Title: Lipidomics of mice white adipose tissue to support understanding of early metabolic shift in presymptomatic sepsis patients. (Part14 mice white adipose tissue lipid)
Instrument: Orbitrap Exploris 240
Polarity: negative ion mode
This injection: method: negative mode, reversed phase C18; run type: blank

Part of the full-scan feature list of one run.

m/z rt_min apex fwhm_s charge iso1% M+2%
207.837 15.17 2.2e5 7 - - -
219.845 15.17 1.8e5 8 - - -
263.889 15.18 1.2e5 8 - - -
1445.209 15.19 1.5e5 3 1 139 -
224.027 15.24 4.1e5 3 1 9 -
297.047 15.24 2.8e5 3 - - -
1025.161 15.24 1.4e5 5 1 99 92
240.059 15.24 1.2e5 5 - - -
225.025 15.25 3.2e5 3 - - -
261.892 15.34 1.8e5 7 - - -
207.837 15.35 2.1e5 7 - - -
205.840 15.35 1.8e5 7 - - -
215.868 15.35 1.3e5 7 - - -
303.939 15.35 1.1e5 7 - - -
229.921 15.36 1.2e5 7 - - -
224.027 15.41 2.2e5 3 - - -
297.047 15.41 1.9e5 5 - - -
225.025 15.42 1.7e5 3 - - -
205.840 15.52 1.8e5 7 - - -
303.939 15.52 1.1e5 7 - - -
223.028 15.56 1.1e6 4 - - -
297.047 15.56 1.3e5 5 1 22 -
224.027 15.57 1.4e5 4 - - -
225.025 15.57 1.1e5 4 - - -
223.028 15.72 7.1e5 4 - - -
219.845 16.84 2.2e5 111 - - -
221.842 16.85 1.4e5 107 - - -
207.837 16.86 2.3e5 134 - - -
205.840 16.86 2.1e5 210 - - -
493.242 16.86 1.1e5 76 - - -
491.359 16.87 1.7e5 8 - - -
919.708 16.87 1.2e5 6 1 70 -
227.495 17.89 1.6e5 3 - - -
221.889 18.13 1.3e5 248 - - -
502.138 18.23 2.2e5 283 - - -
219.892 18.45 1.3e5 225 - - -
512.166 18.45 1.1e5 284 - - -
492.109 18.58 1.2e5 204 - - -
504.135 18.71 1.4e5 276 - - -
299.866 18.92 1.2e5 205 - - -
